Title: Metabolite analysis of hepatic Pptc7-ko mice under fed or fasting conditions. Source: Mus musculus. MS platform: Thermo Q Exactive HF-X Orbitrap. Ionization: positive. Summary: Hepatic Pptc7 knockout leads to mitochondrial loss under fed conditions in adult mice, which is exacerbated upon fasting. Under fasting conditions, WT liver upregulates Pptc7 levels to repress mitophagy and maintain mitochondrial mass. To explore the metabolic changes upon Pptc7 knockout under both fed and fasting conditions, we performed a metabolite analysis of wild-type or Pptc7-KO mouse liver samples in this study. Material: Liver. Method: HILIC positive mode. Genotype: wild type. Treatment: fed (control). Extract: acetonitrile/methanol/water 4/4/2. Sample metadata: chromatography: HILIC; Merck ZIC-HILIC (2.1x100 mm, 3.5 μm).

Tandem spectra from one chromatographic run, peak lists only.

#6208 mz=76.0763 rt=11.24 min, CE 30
58.0660 | 100; 59.0738 | 95; 76.0764 | 41

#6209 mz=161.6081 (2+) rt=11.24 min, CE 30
60.0816 | 96; 85.0291 | 15; 102.0919 | 23; 103.0396 | 100

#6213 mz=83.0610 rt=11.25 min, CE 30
55.0550 | 1; 56.0502 | 7; 83.0610 | 100

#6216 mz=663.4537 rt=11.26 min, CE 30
383.1407 | 9; 439.2034 | 47; 495.2662 | 100; 551.3287 | 12

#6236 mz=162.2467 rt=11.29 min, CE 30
60.0815 | 70; 85.0290 | 15; 102.0918 | 22; 103.0395 | 100

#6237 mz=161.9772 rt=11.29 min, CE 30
60.0815 | 68; 85.0290 | 14; 102.0918 | 24; 103.0395 | 100

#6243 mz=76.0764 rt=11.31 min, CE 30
58.0659 | 100; 59.0738 | 97; 76.0764 | 40

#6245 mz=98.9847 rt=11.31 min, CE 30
80.9742 | 1; 98.9848 | 100

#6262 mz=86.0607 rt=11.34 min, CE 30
68.0502 | 4; 69.0342 | 62; 86.0607 | 100

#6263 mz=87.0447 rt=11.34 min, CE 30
69.0342 | 2; 69.0535 | 1; 70.0376 | 7; 70.0659 | 1; 87.0447 | 100

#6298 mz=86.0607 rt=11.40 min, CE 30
68.0502 | 4; 69.0342 | 60; 71.0737 | 3; 86.0607 | 100

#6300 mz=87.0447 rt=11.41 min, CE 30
69.0342 | 2; 70.0376 | 7; 70.0659 | 5; 87.0447 | 100
